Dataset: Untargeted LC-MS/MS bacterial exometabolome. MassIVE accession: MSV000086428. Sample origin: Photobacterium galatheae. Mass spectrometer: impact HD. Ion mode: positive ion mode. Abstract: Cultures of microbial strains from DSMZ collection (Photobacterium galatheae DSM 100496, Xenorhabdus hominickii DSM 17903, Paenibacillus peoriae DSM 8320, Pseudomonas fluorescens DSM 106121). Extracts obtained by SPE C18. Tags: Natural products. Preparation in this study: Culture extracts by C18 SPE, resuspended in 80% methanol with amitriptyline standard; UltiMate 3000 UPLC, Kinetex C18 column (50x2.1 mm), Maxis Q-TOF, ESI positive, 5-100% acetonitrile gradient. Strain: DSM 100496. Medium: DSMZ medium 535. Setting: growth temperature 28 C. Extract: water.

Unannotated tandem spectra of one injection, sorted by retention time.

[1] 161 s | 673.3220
strong (>30%): 397.2008 351.1898 266.0942 229.1305 227.0786
medium (5-30%): 379.1870 352.1972 326.1557 208.0706 183.1208

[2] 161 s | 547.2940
strong (>30%): 493.2624 463.2498 350.1579 279.1148 261.1034 249.1013 230.1139 215.1138 159.0589
medium (5-30%): 475.2494

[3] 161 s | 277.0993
strong (>30%): 120.0405
medium (5-30%): 166.0541 121.0436 103.0106 83.9959
weak (<5%): 186.0619 149.0242 131.0107 116.9456 98.9302

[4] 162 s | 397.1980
strong (>30%): 266.0944 229.1314 183.1199 70.0129
medium (5-30%): 351.1879 183.0466 169.0288 155.0487 141.0288 127.0480

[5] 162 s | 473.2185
strong (>30%): 245.0537 227.0417 217.0556 197.1002 183.1189 167.9976 148.0251 116.0294 86.0486
medium (5-30%): 183.0833

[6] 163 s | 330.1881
strong (>30%): 149.0252 128.0681
medium (5-30%): 217.0948 185.0976 157.0998 120.0402 118.0455 104.9902 86.0483 72.0290

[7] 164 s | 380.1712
strong (>30%): 187.0794 120.0402
medium (5-30%): 184.0460 178.1051 142.0507 141.0649 136.0378 130.0273 116.0304 72.0292

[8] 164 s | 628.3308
strong (>30%): 415.2101 284.1060
medium (5-30%): 416.2130 302.1171 285.1106 256.1079 243.1117 187.0427 186.0943 155.0475

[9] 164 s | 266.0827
strong (>30%): 120.0404
medium (5-30%): 202.0592 184.0474 174.0600 156.0474 121.0440 103.0109 100.9796
weak (<5%): 131.0127 107.0054

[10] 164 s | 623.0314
strong (>30%): 623.0323 540.0029
medium (5-30%): 558.0145 541.0076 477.9843 475.9864 455.9795 415.9623 413.9679 393.9597

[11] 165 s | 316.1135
strong (>30%): 188.0418 159.0587 146.0248 130.0270
medium (5-30%): 270.1046 225.0781 189.0450 170.0286 144.0446 132.0426

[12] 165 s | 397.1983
strong (>30%): 116.0295
medium (5-30%): 169.0290 141.0294 117.0324 86.0486 70.0131
weak (<5%): 254.1295 229.1325 143.0811 87.0524
